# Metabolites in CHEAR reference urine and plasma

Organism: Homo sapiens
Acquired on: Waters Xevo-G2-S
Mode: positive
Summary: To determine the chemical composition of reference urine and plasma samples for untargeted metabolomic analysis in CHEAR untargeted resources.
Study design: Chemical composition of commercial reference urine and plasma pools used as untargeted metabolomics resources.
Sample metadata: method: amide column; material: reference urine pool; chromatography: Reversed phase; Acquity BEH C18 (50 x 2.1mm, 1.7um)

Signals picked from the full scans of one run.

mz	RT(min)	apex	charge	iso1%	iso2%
486.551	2.72	3.2e3	-	-	-
634.417	2.72	2.5e3	-	-	-
636.417	2.72	2.1e3	-	-	-
114.893	2.72	2.0e3	-	-	-
562.484	2.72	2.0e3	-	-	-
336.693	2.73	3.1e3	-	-	-
1010.083	2.73	2.0e3	-	-	-
166.073	2.75	7.0e3	-	-	-
958.322	2.86	1.8e3	-	-	-
490.659	2.86	1.8e3	-	-	-
202.119	2.91	1.3e4	-	-	-
262.039	2.91	2.2e3	-	-	-
276.139	2.91	1.8e3	-	-	-
144.102	2.92	2.5e5	1	7	1
132.102	2.92	6.5e3	-	-	-
114.066	2.92	4.1e3	-	-	-
158.117	2.92	2.7e3	-	-	-
130.159	2.92	2.3e3	-	-	-
205.068	2.96	5.4e3	-	-	-
166.084	2.97	6.8e4	1	8	-
283.163	2.97	3.7e3	-	-	-
140.069	2.99	2.5e4	-	-	-
245.075	2.99	4.5e3	-	-	-
118.086	3.01	2.4e4	1	6	-
241.029	3.01	6.7e3	-	-	-
203.053	3.01	4.5e3	-	-	-
213.000	3.02	4.9e3	-	-	-
403.011	3.02	3.3e3	-	-	-
381.026	3.02	1.6e3	-	-	-
169.036	3.04	1.5e4	-	-	-
262.129	3.04	3.2e3	-	-	-
409.056	3.04	2.4e3	-	-	-
431.041	3.04	2.3e3	-	-	-
188.070	3.06	3.5e3	-	-	-
205.097	3.06	2.0e3	-	-	-
219.047	3.08	1.9e3	-	-	-
126.022	3.09	3.0e3	-	-	-
463.974	3.09	1.8e3	-	-	-
229.155	3.11	1.0e5	1	11	-
138.055	3.11	7.9e4	1	9	-
148.005	3.11	3.2e3	-	-	-
160.037	3.13	4.4e4	-	-	-
160.098	3.13	1.5e4	-	-	-
169.986	3.13	9.3e3	-	-	-
116.047	3.13	2.5e3	-	-	-
535.022	3.13	2.2e3	-	-	-
251.139	3.13	2.1e3	-	-	-
182.079	3.15	1.6e4	-	-	-
241.154	3.15	1.4e4	-	-	-
388.026	3.15	4.0e3	-	-	-
204.134	3.15	1.9e3	-	-	-
130.109	3.18	8.4e3	-	-	-
459.066	3.20	4.4e3	-	-	-
309.013	3.20	3.1e3	-	-	-
162.113	3.22	7.7e4	1	7	1
136.049	3.22	1.5e4	1	4	-
114.066	3.22	1.1e4	1	8	-
146.091	3.22	1.1e4	-	-	-
146.078	3.22	4.9e3	-	-	-
184.094	3.22	4.8e3	-	-	-
309.018	3.22	3.1e3	-	-	-
241.029	3.23	1.5e4	-	-	-
146.094	3.23	9.0e3	-	-	-
146.082	3.23	5.5e3	-	-	-
377.007	3.23	3.3e3	-	-	-
527.057	3.23	1.7e3	1	23	-
141.066	3.27	3.3e4	1	7	-
261.133	3.27	1.8e3	-	-	-
173.140	3.28	3.0e3	-	-	-
358.982	3.28	1.9e3	-	-	-
203.139	3.30	3.7e4	1	10	-
226.951	3.30	4.3e3	-	-	-
226.045	3.30	3.9e3	-	-	-
182.083	3.30	3.1e3	-	-	-
104.107	3.33	5.1e3	-	-	-
154.097	3.33	4.7e3	-	-	-
176.078	3.33	2.5e3	-	-	-
137.071	3.35	3.3e4	1	8	-
231.170	3.35	1.2e4	-	-	-
217.155	3.35	1.2e4	-	-	-
239.016	3.35	2.3e3	-	-	-
143.082	3.37	1.3e4	-	-	-
145.134	3.37	9.7e3	-	-	-
167.116	3.37	2.5e3	-	-	-
229.146	3.37	1.9e3	-	-	-
230.187	3.38	2.4e4	-	-	-
150.078	3.38	5.1e3	-	-	-
130.159	3.38	3.7e3	-	-	-
354.079	3.38	2.0e3	-	-	-
245.073	3.38	1.9e3	-	-	-
332.094	3.38	1.7e3	-	-	-
104.082	3.40	4.7e3	-	-	-
335.096	3.40	2.3e3	-	-	-
131.119	3.42	8.7e3	-	-	-
154.059	3.42	6.2e3	-	-	-
114.092	3.42	5.9e3	-	-	-
176.041	3.42	4.1e3	-	-	-
749.515	3.44	8.1e3	1	18	-
90.055	3.44	2.9e3	-	-	-
132.077	3.47	5.4e4	1	4	-
